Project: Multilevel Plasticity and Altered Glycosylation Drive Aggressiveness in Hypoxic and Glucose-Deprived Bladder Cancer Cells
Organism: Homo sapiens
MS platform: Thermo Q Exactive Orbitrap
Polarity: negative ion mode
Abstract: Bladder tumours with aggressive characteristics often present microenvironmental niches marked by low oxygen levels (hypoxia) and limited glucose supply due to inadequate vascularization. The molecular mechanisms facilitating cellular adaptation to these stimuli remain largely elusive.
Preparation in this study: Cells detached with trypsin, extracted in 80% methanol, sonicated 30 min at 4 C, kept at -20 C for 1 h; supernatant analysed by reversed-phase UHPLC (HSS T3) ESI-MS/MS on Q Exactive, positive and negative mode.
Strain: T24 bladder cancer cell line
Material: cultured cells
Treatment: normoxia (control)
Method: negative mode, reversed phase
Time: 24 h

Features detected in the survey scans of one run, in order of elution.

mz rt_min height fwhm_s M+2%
286.803 5.97 6.7e4 9 -
186.873 5.97 6.6e4 82 -
195.874 5.97 6.2e4 18 -
216.854 5.97 5.6e4 21 -
328.837 5.97 5.5e4 13 -
94.980 5.97 5.5e4 13 -
125.883 5.97 5.4e4 11 -
257.902 6.00 5.9e5 304 -
130.983 6.00 2.6e5 392 -
101.951 6.00 2.4e5 365 -
161.884 6.00 1.3e5 236 -
440.817 6.00 1.1e5 64 -
498.286 6.00 9.2e4 5 -
449.849 6.00 8.9e4 61 -
236.106 6.00 7.7e4 5 -
356.925 6.00 5.9e4 20 -
455.792 6.00 5.8e4 13 -
257.177 6.02 2.0e5 8 -
184.876 6.02 1.9e5 298 -
199.134 6.02 1.7e5 9 -
308.899 6.02 1.5e5 302 -
518.834 6.02 8.7e4 61 -
178.949 6.04 3.7e5 365 -
378.847 6.04 8.0e4 61 -
214.796 6.04 7.2e4 43 -
306.860 6.04 7.0e4 62 -
159.979 6.06 3.3e5 390 -
290.894 6.06 1.3e5 286 -
255.161 6.06 8.6e4 7 -
253.145 6.06 7.3e4 11 -
318.907 6.08 6.5e4 40 -
392.851 6.08 5.5e4 14 -
324.865 6.10 1.3e5 66 -
360.841 6.10 9.3e4 104 -
223.101 6.13 5.7e5 9 -
206.922 6.13 5.1e5 384 -
239.129 6.13 2.9e5 7 -
454.822 6.13 9.5e4 63 -
195.139 6.13 9.4e4 5 -
215.165 6.13 8.5e4 11 -
251.166 6.13 7.2e4 12 -
173.957 6.13 6.4e4 22 -
338.842 6.13 5.9e4 18 -
227.202 6.15 9.8e4 8 -
191.862 6.15 6.7e4 33 -
232.915 6.17 1.1e5 193 -
296.884 6.17 8.0e4 59 -
389.893 6.17 7.8e4 58 -
117.018 6.17 5.3e4 13 -
118.926 6.17 5.1e4 13 -
199.894 6.17 4.9e4 22 -
486.790 6.17 4.7e4 18 -
274.892 6.19 1.1e5 235 -
154.947 6.19 1.0e5 307 -
469.798 6.19 5.1e4 18 -
166.924 6.21 5.9e5 398 -
140.985 6.21 4.2e5 468 -
226.971 6.21 1.2e5 190 -
387.860 6.21 1.1e5 68 -
281.856 6.21 7.8e4 59 -
137.035 6.21 7.6e4 259 -
193.950 6.21 5.4e4 21 -
148.967 6.24 2.0e5 174 -
309.172 6.24 1.7e5 8 -
267.161 6.24 8.2e4 21 -
311.859 6.24 7.2e4 46 -
451.862 6.24 7.1e4 32 -
316.870 6.24 6.4e4 21 -
296.983 6.24 6.3e4 16 -
351.219 6.24 6.1e4 11 -
328.837 6.24 5.8e4 11 -
256.839 6.24 5.1e4 16 -
235.927 6.24 5.0e4 8 -
174.948 6.26 1.4e5 24 -
405.865 6.26 1.1e5 62 -
329.846 6.26 8.1e4 59 -
161.933 6.26 6.9e4 9 -
305.911 6.26 6.1e4 33 -
156.963 6.26 5.9e4 17 -
128.996 6.26 5.8e4 8 -
160.982 6.26 5.1e4 14 -
200.012 6.28 6.1e5 8 -
288.937 6.28 6.0e5 365 -
202.009 6.28 1.7e5 11 -
249.870 6.28 8.9e4 134 -
387.878 6.28 6.0e4 30 -
148.949 6.30 3.3e5 402 -
375.817 6.30 7.1e4 66 -
169.887 6.30 7.1e4 50 -
344.863 6.30 6.1e4 9 -
353.895 6.30 5.7e4 15 -
135.912 6.32 2.0e5 423 -
224.166 6.32 1.3e5 7 -
214.890 6.32 9.4e4 9 -
267.849 6.32 9.1e4 217 -
308.908 6.32 7.2e4 54 -
194.082 6.32 7.1e4 13 -
180.862 6.32 6.5e4 94 -
356.925 6.32 6.3e4 16 -
129.019 6.32 5.8e4 18 -
242.944 6.35 6.3e5 402 -
319.890 6.35 6.0e5 354 -
512.301 6.35 5.3e5 7 -
237.887 6.35 4.5e5 127 -
213.150 6.35 9.9e4 16 -
290.935 6.35 9.3e4 150 -
338.895 6.35 7.9e4 38 -
195.874 6.35 6.3e4 85 -
308.771 6.35 5.9e4 12 -
148.942 6.35 4.8e4 13 -
219.176 6.37 1.1e5 369 -
326.852 6.37 8.6e4 158 -
502.860 6.37 7.7e4 32 -
94.980 6.37 5.6e4 7 -
189.870 6.37 4.9e4 12 -
253.218 6.39 3.2e5 9 -
324.880 6.39 6.3e4 18 -
442.319 6.41 1.9e5 8 -
159.066 6.41 6.5e4 57 -
279.161 6.43 6.1e5 8 -
247.873 6.43 2.2e5 208 -
243.197 6.43 1.6e5 26 -
257.920 6.43 1.3e5 361 -
226.966 6.43 1.1e5 417 -
358.974 6.43 8.5e4 271 -
195.939 6.43 8.1e4 186 -
118.926 6.43 6.0e4 8 -
355.894 6.43 5.8e4 11 -
187.134 6.43 5.4e4 18 -
336.881 6.46 2.3e5 158 -
431.186 6.46 1.5e5 5 -
118.965 6.46 1.1e5 343 -
122.032 6.46 6.5e4 161 -
211.134 6.48 3.8e5 8 -
177.092 6.48 5.9e4 7 -
195.139 6.50 5.0e5 8 -
193.877 6.50 1.6e5 219 -
235.171 6.50 1.5e5 9 -
201.150 6.50 1.2e5 8 -
392.022 6.50 9.1e4 5 -
257.998 6.50 8.0e4 7 -
310.932 6.50 7.7e4 61 -
175.951 6.50 5.6e4 18 -
214.897 6.50 5.5e4 13 -
114.988 6.52 2.3e5 360 -
305.928 6.52 2.2e5 184 -
424.249 6.52 1.5e5 5 -
156.895 6.52 1.2e5 190 -
177.966 6.52 9.8e4 188 -
418.896 6.52 8.9e4 63 -
146.024 6.52 6.4e4 18 -
192.959 6.54 3.7e5 312 -
227.166 6.54 1.3e5 24 -
174.948 6.54 1.2e5 22 -
447.136 6.54 1.2e5 8 -
311.877 6.54 7.9e4 34 -
211.947 6.54 5.6e4 22 -
502.272 6.57 1.4e5 5 -
142.868 6.57 8.1e4 116 -
452.280 6.57 7.4e4 5 -
233.809 6.57 6.4e4 29 -
449.175 6.59 1.5e5 7 -
529.292 6.59 1.5e5 5 -
226.945 6.59 1.1e5 170 -
310.016 6.61 5.3e5 7 -
433.013 6.61 4.6e5 8 -
302.058 6.61 4.6e5 7 -
304.072 6.61 4.1e5 7 -
320.045 6.61 3.9e5 7 -
337.035 6.61 3.8e5 7 -
271.105 6.61 3.5e5 7 -
293.026 6.61 3.3e5 7 -
417.041 6.61 3.2e5 8 -
282.997 6.61 2.8e5 7 -
353.037 6.61 2.8e5 7 -
277.053 6.61 2.5e5 7 -
355.070 6.61 2.1e5 8 -
371.042 6.61 1.8e5 7 -
312.013 6.61 1.8e5 7 -
450.003 6.61 1.6e5 8 -
284.994 6.61 1.6e5 8 -
432.016 6.61 1.6e5 7 -
422.984 6.61 1.4e5 7 -
271.192 6.61 1.3e5 5 -
420.990 6.61 1.3e5 8 -
482.996 6.61 1.3e5 8 -
401.063 6.61 1.3e5 7 -
498.968 6.61 1.1e5 5 -
319.048 6.61 1.1e5 5 -
301.060 6.61 1.0e5 7 -
214.891 6.61 9.1e4 34 -
235.973 6.61 7.1e4 171 -
193.951 6.61 5.2e4 8 -
716.527 6.61 5.2e4 7 -
434.031 6.63 1.2e5 7 -
516.335 6.63 1.2e5 5 -
128.996 6.63 7.1e4 20 -
187.929 6.63 5.7e4 74 -
163.951 6.65 8.3e4 169 -
164.874 6.65 7.7e4 129 -
